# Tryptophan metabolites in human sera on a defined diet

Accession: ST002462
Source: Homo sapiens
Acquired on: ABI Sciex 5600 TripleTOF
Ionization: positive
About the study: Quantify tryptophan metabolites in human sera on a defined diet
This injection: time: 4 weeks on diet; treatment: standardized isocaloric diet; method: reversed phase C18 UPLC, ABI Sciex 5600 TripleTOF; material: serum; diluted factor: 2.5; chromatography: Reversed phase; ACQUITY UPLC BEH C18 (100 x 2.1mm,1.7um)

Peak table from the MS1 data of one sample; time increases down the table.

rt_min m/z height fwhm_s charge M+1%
7.82 297.203 7.2e1 21 - -
7.86 253.172 6.3e2 14 - -
7.86 271.186 5.7e2 11 - -
7.86 391.332 5.3e2 30 1 30
7.86 186.976 5.1e2 51 - -
7.86 413.315 4.8e2 14 - -
7.86 194.136 4.4e2 14 1 22
7.86 219.197 4.2e2 14 - -
7.86 465.506 3.2e2 14 - -
7.86 201.132 3.2e2 9 - -
7.86 173.096 3.2e2 28 - -
7.86 221.138 3.2e2 21 - -
7.86 235.122 3.0e2 14 - -
7.86 91.060 2.8e2 9 - -
7.86 224.153 2.7e2 9 - -
7.86 369.395 2.6e2 11 - -
7.86 142.980 2.5e2 25 - -
7.86 235.195 2.4e2 11 - -
7.86 336.168 2.2e2 12 - -
7.86 97.962 2.1e2 28 - -
7.86 172.151 2.0e2 16 - -
7.86 221.177 2.0e2 21 - -
7.86 297.162 1.9e2 23 - -
7.86 371.145 1.9e2 51 - -
7.86 223.120 1.9e2 25 - -
7.86 113.045 1.9e2 16 - -
7.86 110.018 1.9e2 16 - -
7.86 116.985 1.7e2 28 - -
7.86 111.127 1.6e2 9 - -
7.86 270.311 1.6e2 14 - -
7.86 144.079 1.5e2 44 - -
7.86 103.964 1.5e2 28 - -
7.86 275.921 1.4e2 11 - -
7.86 121.075 1.4e2 16 - -
7.86 86.103 1.2e2 25 - -
7.86 102.021 1.2e2 18 - -
7.86 99.052 1.2e2 41 - -
7.86 186.005 1.2e2 25 - -
7.86 133.941 1.1e2 25 - -
7.86 170.136 1.0e2 16 - -
